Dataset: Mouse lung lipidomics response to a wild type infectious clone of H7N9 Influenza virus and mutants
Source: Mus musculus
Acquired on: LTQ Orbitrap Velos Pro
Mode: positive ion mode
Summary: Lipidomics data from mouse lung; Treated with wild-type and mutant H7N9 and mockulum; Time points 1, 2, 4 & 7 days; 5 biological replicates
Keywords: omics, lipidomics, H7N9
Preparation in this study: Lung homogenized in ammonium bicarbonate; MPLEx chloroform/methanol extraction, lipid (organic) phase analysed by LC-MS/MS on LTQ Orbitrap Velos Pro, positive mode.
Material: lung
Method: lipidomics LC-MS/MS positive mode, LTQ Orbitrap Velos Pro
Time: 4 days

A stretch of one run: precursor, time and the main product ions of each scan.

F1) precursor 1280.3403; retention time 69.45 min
m/z,relative abundance
281.1458,60
282.0957,29
327.0285,30
341.0956,50
355.1943,100
356.1143,67
357.1749,62
429.2214,64
430.1964,66
431.1754,65
503.2869,39
504.1866,39
505.2658,53
1247.3270,27

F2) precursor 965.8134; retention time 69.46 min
m/z,relative abundance
601.5872,7
604.6542,10
620.4952,15
639.5258,7
666.6472,15
877.9067,11
891.8053,7
905.8423,22
919.9581,7
930.0376,10
930.8062,9
947.2101,17
947.9408,70
948.9320,100

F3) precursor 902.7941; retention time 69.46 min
m/z,relative abundance
351.2606,11
573.5701,37
574.5414,20
601.6342,15
602.6390,18
603.6354,24
604.6233,20
605.6019,15
621.5773,13
623.5743,21
645.5801,86
646.5880,58
884.9147,11
885.8865,100

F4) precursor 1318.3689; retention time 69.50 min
m/z,relative abundance
497.4395,37
839.8502,31
913.8162,41
1047.3086,13
1089.8889,25
1147.3258,29
1175.1595,35
1220.2393,19
1238.3660,42
1260.7035,64
1283.6002,28
1291.6068,25
1300.5861,61
1301.4407,100

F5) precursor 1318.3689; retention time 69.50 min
m/z,relative abundance
337.1734,35
786.0037,52
919.7788,55
943.7552,15
957.6354,71
1066.4091,60
1096.0680,73
1146.4425,81
1167.1633,46
1204.4924,39
1244.1554,80
1274.3461,49
1300.6261,100
1301.2471,83

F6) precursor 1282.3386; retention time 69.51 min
m/z,relative abundance
283.0556,42
343.0842,45
355.1025,75
356.0473,67
357.0345,74
358.1214,42
429.1259,42
430.1687,57
431.1871,100
432.1548,55
433.1953,46
504.1244,44
505.1224,41
507.2010,45

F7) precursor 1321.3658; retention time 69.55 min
m/z,relative abundance
428.3530,13
457.5067,41
573.4493,4
709.5601,11
760.8028,12
1093.8741,22
1102.7500,11
1165.0277,8
1211.3464,4
1217.2910,12
1232.3722,8
1263.4536,28
1275.4680,32
1303.3157,100

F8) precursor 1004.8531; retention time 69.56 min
m/z,relative abundance
367.3211,16
577.5970,20
654.6322,19
655.6106,18
656.6031,20
673.5576,31
674.6021,20
675.6720,34
676.6753,30
704.5210,16
720.6571,30
748.5707,19
987.0582,54
987.9355,100

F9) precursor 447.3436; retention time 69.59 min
m/z,relative abundance
85.1162,15
99.0812,13
141.0753,65
148.9465,7
289.0814,100
307.1355,30

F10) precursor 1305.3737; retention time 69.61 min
m/z,relative abundance
473.3981,21
699.7809,13
1144.5072,11
1188.2679,25
1189.3003,10
1206.3171,11
1246.4564,15
1248.1305,12
1270.6656,14
1271.5858,16
1274.0540,12
1287.6592,18
1288.4785,100
1289.2841,23

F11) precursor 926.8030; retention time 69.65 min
m/z,relative abundance
576.5546,5
577.5532,7
578.5699,6
579.5906,5
603.5787,5
605.6608,4
626.5795,7
627.5792,11
628.5865,5
629.5966,6
652.5997,6
653.6029,10
891.7905,6
909.8282,100

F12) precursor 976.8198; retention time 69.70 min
m/z,relative abundance
627.6395,7
628.6058,6
629.6244,11
630.6613,15
631.6588,16
653.6450,8
654.6537,17
655.6409,21
674.6326,5
675.5998,6
677.6496,6
679.6730,11
941.9503,6
959.8922,100

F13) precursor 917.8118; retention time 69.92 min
m/z,relative abundance
577.5438,16
599.6786,14
602.6803,13
603.6949,17
604.6201,16
617.6132,32
618.6277,100
619.6042,19
620.6558,26
637.6620,21
857.8323,13
882.9287,25
899.7529,38
900.9513,90

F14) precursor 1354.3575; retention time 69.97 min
m/z,relative abundance
355.0781,41
357.1642,61
358.2264,52
370.1554,41
415.1979,43
430.1136,83
431.1904,28
432.1474,27
505.0281,63
877.5249,62
1042.1589,54
1098.9727,58
1263.0632,31
1337.4005,100

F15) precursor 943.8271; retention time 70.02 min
m/z,relative abundance
577.6990,22
578.7180,27
601.5522,24
614.6100,24
615.8800,34
644.5487,21
661.5303,22
662.8030,21
663.6006,34
883.7545,21
898.6165,42
925.1484,20
926.0334,100
927.1237,48

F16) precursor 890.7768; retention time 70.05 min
m/z,relative abundance
553.5098,12
575.7476,14
576.6827,12
577.6761,10
578.6051,25
591.7903,33
592.5607,49
594.5396,14
617.6954,33
618.6029,60
856.2961,10
856.9396,40
874.0154,13
874.8898,100

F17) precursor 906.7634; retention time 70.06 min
m/z,relative abundance
601.6501,7
623.5745,100
624.5627,49
625.5969,43
626.5580,21

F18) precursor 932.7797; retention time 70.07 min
m/z,relative abundance
615.6007,8
617.5679,21
619.5564,5
622.6942,4
623.5824,4
633.5492,16
635.6572,4
650.5514,8
651.6252,10
652.6270,13
897.6615,8
914.8297,7
915.9342,21
932.7844,100

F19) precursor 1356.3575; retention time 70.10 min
m/z,relative abundance
284.0872,19
286.0284,18
354.9538,15
579.0115,16
1040.0518,23
1073.2201,56
1231.8488,54
1232.8982,48
1238.2538,36
1296.3914,39
1338.2548,100

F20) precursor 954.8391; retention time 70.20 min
m/z,relative abundance
606.6188,4
607.6476,7
608.7150,6
629.6758,6
630.7290,4
632.7291,5
653.6334,6
654.7152,9
655.6377,11
656.7263,6
657.6832,8
919.8926,8
937.1914,12
937.9346,100

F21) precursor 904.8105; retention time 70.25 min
m/z,relative abundance
601.6057,14
602.6194,19
603.6166,39
604.5983,43
605.6144,43
606.6061,22
607.6237,15
621.5538,15
623.5844,44
625.6057,33
649.5883,12
869.8870,9
886.8885,9
887.8931,100

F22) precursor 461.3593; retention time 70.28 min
m/z,relative abundance
85.1067,27
99.0758,35
113.1541,6
141.0875,62
148.9771,8
155.0606,53
166.9806,5
289.0520,100
303.0781,87
307.1505,36
321.1331,34
443.2291,17

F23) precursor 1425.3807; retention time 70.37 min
m/z,relative abundance
325.0910,8
341.1434,15
355.3366,30
369.1809,19
415.0914,7
429.2252,34
430.2231,100
503.1282,18
505.1860,28
878.9697,8
1392.5352,17
1393.3795,8

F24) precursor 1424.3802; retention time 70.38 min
m/z,relative abundance
309.0295,25
324.9726,40
341.1612,24
355.1432,92
369.1145,27
415.1698,26
429.1671,100
503.1877,99
577.2467,24
849.6023,42
877.5442,23
1112.3226,27
1278.8304,36
1406.4452,27

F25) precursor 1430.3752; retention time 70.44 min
m/z,relative abundance
356.3326,23
357.1644,20
383.1259,54
431.1002,100
432.1658,16
433.0892,39
507.3121,38
579.0125,15
1255.3889,29
1256.0319,75
1377.6639,38
1395.7065,16
1412.5880,36
1425.7413,29

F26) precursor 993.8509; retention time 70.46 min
m/z,relative abundance
589.6693,11
601.5936,12
661.4346,10
663.6024,10
789.6593,11
903.9204,10
933.9480,28
934.8658,10
936.2136,15
937.9590,10
958.1003,12
975.0376,30
976.0317,100
977.0134,88

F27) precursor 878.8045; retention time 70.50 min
m/z,relative abundance
577.6309,36
578.6267,100
579.5944,88
603.6428,16
604.6338,52
605.6221,54
860.9312,6
861.8616,24

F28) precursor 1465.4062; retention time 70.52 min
m/z,relative abundance
782.0951,20
1153.6406,19
1203.3883,19
1251.3870,32
1292.6810,18
1300.7274,53
1307.6040,42
1316.3988,64
1341.4000,83
1426.9424,56
1447.6180,100
1448.8511,10

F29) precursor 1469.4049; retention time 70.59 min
m/z,relative abundance
861.8212,83
941.0924,68
1128.0737,86
1178.3567,64
1185.0533,74
1197.4174,71
1212.2446,71
1266.3511,48
1339.3901,49
1367.5408,100
1409.4138,75
1411.5107,61
1423.4580,61
1451.3735,84

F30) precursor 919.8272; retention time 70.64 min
m/z,relative abundance
552.4485,21
577.5365,32
603.6208,56
604.5389,74
619.6808,62
620.6499,73
621.5289,32
623.5629,47
637.6100,79
639.7078,31
663.6821,85
884.8373,21
901.9940,100
902.9857,50

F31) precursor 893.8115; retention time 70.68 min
m/z,relative abundance
576.7286,8
577.6424,22
578.6208,57
592.5969,12
593.5840,34
594.6054,61
602.6453,15
611.7689,4
619.6613,49
620.6837,100
858.8115,22
875.9191,15
876.9485,19

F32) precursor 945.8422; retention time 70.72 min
m/z,relative abundance
577.5673,40
578.7280,54
603.5750,48
604.5895,44
617.6082,54
618.6360,100
645.7019,31
663.6119,54
672.8688,23
689.7194,80
885.8248,26
910.9016,23
927.8784,73
928.8300,41

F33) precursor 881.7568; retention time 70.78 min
m/z,relative abundance
577.6763,11
579.5858,8
580.5903,11
581.5590,10
582.6199,4
597.5210,15
599.5540,100
601.6667,7
603.6501,7
606.5941,6
607.6089,7
625.5717,75

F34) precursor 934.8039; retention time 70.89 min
m/z,relative abundance
311.2938,16
619.6088,42
623.6217,38
624.6257,81
626.6852,29
633.6677,11
635.6664,22
650.7195,25
651.5922,49
652.6256,100
653.6561,23
654.6741,55
899.9082,12
917.8899,18

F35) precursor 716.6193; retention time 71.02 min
m/z,relative abundance
369.3687,13
370.4136,27
371.3579,12
575.6525,18
642.7191,9
653.5334,7
656.5741,11
658.5833,15
659.7208,8
674.7903,7
681.7728,8
684.7015,8
698.6532,100
699.6389,58

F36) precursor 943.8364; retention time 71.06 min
m/z,relative abundance
602.0772,8
602.6815,10
616.5178,10
617.6112,9
618.7096,11
620.7524,15
621.7195,13
622.7905,19
630.6804,19
643.7737,9
644.7268,24
646.7471,18
925.9336,30
926.9127,100

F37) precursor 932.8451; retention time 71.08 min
m/z,relative abundance
603.7244,5
605.6769,5
606.7075,8
607.6709,6
608.6954,8
609.6903,5
629.7135,9
630.6669,16
631.6116,16
632.6385,10
633.6674,15
897.8915,10
914.8995,7
915.9329,100

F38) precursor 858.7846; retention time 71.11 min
m/z,relative abundance
240.2527,9
537.6052,90
573.6052,4
575.6274,19
577.6468,5
585.6000,18
601.6223,100
602.6178,11
603.5637,6
840.9218,23
841.8705,77

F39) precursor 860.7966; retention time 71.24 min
m/z,relative abundance
538.6107,10
539.7026,11
561.5899,31
563.6105,43
575.6362,12
577.6735,8
578.6450,10
587.5836,52
589.7206,11
601.6427,7
603.6798,18
604.6299,13
843.2551,29
843.8785,100

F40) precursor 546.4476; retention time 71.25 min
m/z,relative abundance
446.7617,10
447.3890,100
483.3929,6
486.4175,5
511.4145,6
527.5720,10
528.5018,32
529.4054,41

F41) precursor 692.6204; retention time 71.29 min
m/z,relative abundance
369.3515,46
370.4552,100
371.4325,72
549.5133,8
576.5687,4
577.6782,8
629.7115,6
633.5844,4
634.6644,5
647.6528,9
657.7408,10
660.6332,4
674.6685,26
675.6971,74

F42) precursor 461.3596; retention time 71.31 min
m/z,relative abundance
83.0993,7
99.0834,34
113.1273,8
141.1064,70
148.9833,11
155.1232,55
288.1198,5
289.1436,100
303.0980,91
307.1987,43
321.1966,33
405.1522,5
443.4074,17

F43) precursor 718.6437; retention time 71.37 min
m/z,relative abundance
183.9967,82
369.4287,18
575.6608,6
577.5409,63
655.4065,11
658.5439,15
660.6740,14
674.8446,7
676.7208,7
682.7429,14
683.7250,13
686.8086,6
700.5879,100
701.7296,13

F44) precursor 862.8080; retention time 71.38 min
m/z,relative abundance
552.5923,6
561.5501,7
563.5906,17
564.5385,5
565.5548,11
577.5526,45
578.5430,71
579.5766,49
580.5874,100
589.6096,12
605.5699,37
606.6321,87
844.7942,11
845.8230,23

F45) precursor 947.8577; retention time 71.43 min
m/z,relative abundance
580.7198,16
602.5841,23
605.6417,23
606.6680,23
615.6581,17
632.6487,28
648.7328,20
650.5875,16
663.5996,33
665.6887,19
884.6931,20
911.8352,17
929.8955,100
930.8190,36

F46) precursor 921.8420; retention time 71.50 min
m/z,relative abundance
565.6095,9
578.5489,9
605.6902,18
606.6688,33
619.6182,36
620.5752,100
621.6052,22
622.5632,50
623.6477,13
639.7425,18
648.6780,15
886.9100,24
903.7637,35
904.8438,54

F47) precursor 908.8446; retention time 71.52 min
m/z,relative abundance
579.5919,6
580.6902,6
603.5381,5
604.5870,18
605.5920,40
606.6050,78
607.6005,100
608.6028,94
609.6078,56
625.5941,24
627.5876,36
634.6478,6
890.9028,5
891.8802,22

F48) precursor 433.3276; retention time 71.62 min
m/z,relative abundance
85.0900,31
99.1112,15
127.0583,59
141.0518,65
148.9752,20
275.0650,100
289.1350,84
293.1468,35
307.1306,26
320.9063,28
322.9019,25
414.4264,4
415.3969,18
416.2995,6

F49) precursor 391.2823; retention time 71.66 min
m/z,relative abundance
71.1053,11
113.0817,32
148.9484,89
166.9814,21
260.9484,20
279.0665,100
279.7489,4
373.3221,11

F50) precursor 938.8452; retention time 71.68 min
m/z,relative abundance
623.7117,22
627.6571,20
628.6044,33
636.6808,30
637.6189,31
653.6721,45
654.6458,49
655.7090,42
656.6647,49
682.5367,24
903.8611,23
920.4591,37
921.1210,100
921.8864,85

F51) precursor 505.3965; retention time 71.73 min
m/z,relative abundance
151.1452,6
283.0988,9
411.2632,6
417.2334,7
442.3291,7
445.3647,12
447.1848,24
448.3925,6
460.4232,11
469.5393,9
486.5416,9
487.4300,100
488.3498,22
496.8807,7

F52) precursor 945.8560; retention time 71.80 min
m/z,relative abundance
602.6304,10
603.6593,16
604.6365,29
617.6776,20
618.6316,40
630.6306,16
631.7363,17
632.6763,39
645.6876,44
646.6925,100
647.7164,13
648.6937,18
910.9449,9
928.9603,90

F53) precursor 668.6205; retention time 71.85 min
m/z,relative abundance
283.3265,5
311.3226,6
369.3617,33
370.3652,100
371.3672,60
569.2765,4
587.6292,5
605.5601,4
623.6233,6
650.5665,21
651.6556,18

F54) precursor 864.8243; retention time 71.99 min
m/z,relative abundance
537.5901,31
551.5692,7
563.6107,100
564.6974,53
565.6013,57
577.6154,44
579.6221,9
590.6276,19
591.6048,78
605.5818,12
804.6926,9
819.7729,7
846.7119,14
847.8019,61

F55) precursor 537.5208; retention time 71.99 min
m/z,relative abundance
127.1141,5
141.0840,8
155.1179,7
169.0705,6
225.1573,21
239.2376,6
263.2217,12
281.1703,47
282.1116,10
297.2860,12
504.0591,28
519.9714,100
520.9001,7

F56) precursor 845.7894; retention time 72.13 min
m/z,relative abundance
184.0075,15
321.3479,7
563.6033,82
565.6624,6
577.6133,21
589.6067,100
603.6562,13
827.7670,14
828.8983,6

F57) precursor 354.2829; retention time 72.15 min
m/z,relative abundance
103.0814,100
175.0532,69
336.3809,7
337.2263,30

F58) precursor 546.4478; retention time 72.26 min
m/z,relative abundance
447.3297,100
501.3350,5
528.4230,24
529.3888,27

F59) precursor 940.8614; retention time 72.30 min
m/z,relative abundance
627.6732,11
628.6041,21
654.4460,9
655.6903,29
656.6918,26
657.7629,15
658.7036,23
683.7154,13
684.6207,15
880.8831,12
899.0831,10
905.0081,8
922.9418,100
924.0955,42

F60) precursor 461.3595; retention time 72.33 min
m/z,relative abundance
85.1094,24
99.0880,33
113.0994,6
141.0548,61
148.9422,11
155.0426,50
289.0499,100
303.0830,91
307.1570,38
321.1863,30
405.2852,5
443.4021,20

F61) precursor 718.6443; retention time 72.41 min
m/z,relative abundance
100.1118,6
184.0722,100

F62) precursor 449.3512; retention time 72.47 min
m/z,relative abundance
86.0928,13
99.1017,25
100.1350,13
141.0985,86
142.1201,61
143.1254,23
289.2074,43
290.1779,92
291.1533,100
308.2008,30
309.2127,36
391.4289,12
430.6694,13
431.4130,75

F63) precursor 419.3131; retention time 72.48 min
m/z,relative abundance
71.0660,7
85.0851,15
127.0509,54
141.0897,5
148.9595,11
261.0935,7
275.0527,100
289.1243,8
293.1033,25
363.1939,4
401.3096,17

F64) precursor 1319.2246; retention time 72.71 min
m/z,relative abundance
670.8392,8
980.1979,5
1063.9545,5
1258.3164,12
1260.4221,20
1261.3632,9
1274.5486,5
1275.4409,7
1276.6482,15
1283.7098,9
1284.4944,6
1301.4889,12
1302.4368,100
1303.4635,12

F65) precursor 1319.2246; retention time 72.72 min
m/z,relative abundance
901.2155,8
1062.4674,7
1120.2517,12
1256.4739,8
1257.4052,8
1258.1276,7
1259.3517,8
1261.4342,18
1273.4761,10
1274.5005,15
1283.1489,34
1300.7831,22
1301.5598,100
1302.5300,26

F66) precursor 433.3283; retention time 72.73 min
m/z,relative abundance
85.0872,33
99.0860,17
127.0801,66
141.1074,78
148.9860,19
275.0986,100
289.0872,99
293.1706,34
307.2137,28
320.9533,26
322.9328,16
415.3489,20

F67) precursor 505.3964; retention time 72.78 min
m/z,relative abundance
253.1289,7
283.1321,8
405.2841,9
443.4722,7
445.4321,15
447.3272,13
448.3251,8
459.3513,7
460.2674,11
469.6608,17
486.5281,13
487.5394,100
488.4529,46
497.1146,15

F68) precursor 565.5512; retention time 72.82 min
m/z,relative abundance
95.0852,10
97.1005,8
99.1163,8
100.1116,8
109.1007,10
123.1157,7
141.1640,4
239.2356,4
267.2620,4
282.2753,5
299.3032,4
310.3084,5
425.7509,3
565.5538,100

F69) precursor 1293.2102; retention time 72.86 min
m/z,relative abundance
623.7670,17
745.2788,20
940.9717,18
966.6753,26
1039.9036,25
1041.7529,63
1084.1519,17
1217.3059,16
1233.3743,28
1234.1562,20
1235.4030,21
1257.4324,23
1275.3818,100
1276.3337,62

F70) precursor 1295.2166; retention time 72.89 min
m/z,relative abundance
1025.9854,14
1041.2267,34
1042.9056,77
1043.8750,34
1083.1002,18
1084.0032,17
1110.9913,21
1235.5668,15
1237.5443,17
1238.7258,19
1259.2524,33
1260.0846,18
1277.3578,100
1278.3340,60

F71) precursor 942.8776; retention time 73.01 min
m/z,relative abundance
656.7332,6
658.6262,8
686.0219,6
839.0791,10
869.1976,8
881.0312,6
882.8256,12
883.9028,7
896.9144,8
907.0447,27
908.1216,15
911.0116,9
924.9081,100
925.9114,31

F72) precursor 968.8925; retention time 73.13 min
m/z,relative abundance
600.5748,11
614.9422,10
623.8553,8
647.4484,6
685.6801,6
908.8347,10
912.5145,8
927.1819,8
933.0535,10
934.0795,7
936.9717,6
950.0964,11
951.0435,100
952.0881,35

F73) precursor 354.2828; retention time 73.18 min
m/z,relative abundance
103.0561,100
175.0782,70
337.2541,31

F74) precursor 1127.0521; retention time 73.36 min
m/z,relative abundance
341.3496,6
573.6019,7
755.8550,6
1009.9840,6
1068.3508,9
1082.2627,8
1083.2965,10
1091.1273,18
1092.1196,8
1095.3319,7
1108.2715,29
1109.2250,100
1110.0948,52
1113.4073,6

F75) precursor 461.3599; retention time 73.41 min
m/z,relative abundance
85.1195,30
99.0957,36
113.1105,8
141.0990,70
148.9525,9
155.0850,53
167.0726,4
289.1221,100
303.1920,89
307.2081,43
321.2206,37
405.3715,5
443.3902,25
444.4766,4

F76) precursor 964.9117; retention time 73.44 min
m/z,relative abundance
577.5700,33
578.5786,86
579.5795,70
606.6126,21
607.6539,19
662.6725,28
663.6644,48
664.6952,76
665.6798,87
689.7469,17
690.7207,75
691.7198,100
946.8871,12
947.9485,34

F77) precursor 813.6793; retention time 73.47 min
m/z,relative abundance
183.9811,100
628.5707,17
794.7896,11
795.7671,53

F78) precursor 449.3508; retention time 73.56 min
m/z,relative abundance
85.0584,27
86.1230,13
99.0117,19
141.0595,82
142.0931,67
143.1749,18
289.1472,42
290.1735,100
291.1409,93
307.2088,11
308.1909,34
309.2068,34
389.3072,13
431.4019,77

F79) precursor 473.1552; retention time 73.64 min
m/z,relative abundance
103.0747,6
116.9673,19
195.0348,100
237.0815,40
361.1547,5
417.2183,8

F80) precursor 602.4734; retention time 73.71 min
m/z,relative abundance
141.9753,8
156.1095,42
503.5353,10
525.3752,8
528.6149,8
539.3168,13
542.4841,9
544.3779,16
545.5963,8
566.4096,14
567.5405,12
583.9189,43
584.5410,100
585.5630,48

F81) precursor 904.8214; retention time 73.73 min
m/z,relative abundance
577.5446,6
602.5813,4
603.5889,60
604.6172,29
605.5653,100
606.5293,4
607.5577,7
631.5953,7
886.7550,5
887.8704,24

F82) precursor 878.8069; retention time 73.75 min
m/z,relative abundance
576.5635,6
577.5841,86
578.5941,38
579.5901,100
580.5981,7
581.6512,4
603.6462,7
604.6169,26
605.5933,96
860.7642,4
861.8671,22

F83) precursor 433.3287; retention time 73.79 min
m/z,relative abundance
85.1170,30
99.0520,12
127.0758,55
141.1170,68
148.9741,17
275.0675,100
289.1191,90
293.1600,28
307.1934,24
320.9696,27
322.9052,18
415.3744,17
416.3815,6

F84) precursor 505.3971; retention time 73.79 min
m/z,relative abundance
335.1212,4
393.4709,4
431.3779,6
445.3871,17
447.3340,5
448.2990,4
460.3652,10
463.3729,4
469.5038,11
470.4110,5
486.4648,8
487.4075,100
488.3050,20
496.9594,5

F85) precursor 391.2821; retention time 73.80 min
m/z,relative abundance
113.0931,33
148.9351,92
166.9547,20
261.0852,17
279.1081,100
373.2518,10

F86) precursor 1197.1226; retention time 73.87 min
m/z,relative abundance
341.2864,5
423.3820,5
503.5440,4
852.6296,6
887.9745,4
1136.3385,6
1137.2412,5
1161.2122,11
1178.2988,22
1179.1980,72
1180.1748,100
1180.9865,5

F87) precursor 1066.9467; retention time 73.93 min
m/z,relative abundance
625.6367,6
653.6147,9
745.9030,20
765.7772,7
767.7902,6
795.8218,6
1008.2778,5
1009.1909,6
1022.2461,9
1031.2634,10
1032.0056,14
1048.1882,27
1049.1010,100
1049.9894,83

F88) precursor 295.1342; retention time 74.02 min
m/z,relative abundance
123.0505,8
149.0594,8
159.0891,5
176.9807,7
179.1215,6
183.1569,6
207.0872,5
221.1412,5
235.1433,12
237.0737,42
253.2202,7
259.2253,12
277.1322,100
278.1719,8

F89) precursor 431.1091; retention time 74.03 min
m/z,relative abundance
98.9837,100
208.9518,34
210.9488,17
320.9174,8
343.0133,4
361.0245,6

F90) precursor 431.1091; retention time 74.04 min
m/z,relative abundance
125.0755,5
208.8409,14
210.8864,6
237.0238,100
318.9008,56
320.8891,98
321.7966,6
342.0446,5
342.9848,16
371.1307,9
386.2375,4
413.3037,32
414.1610,6

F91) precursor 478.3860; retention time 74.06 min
m/z,relative abundance
433.2846,100
460.3855,19
461.2767,6
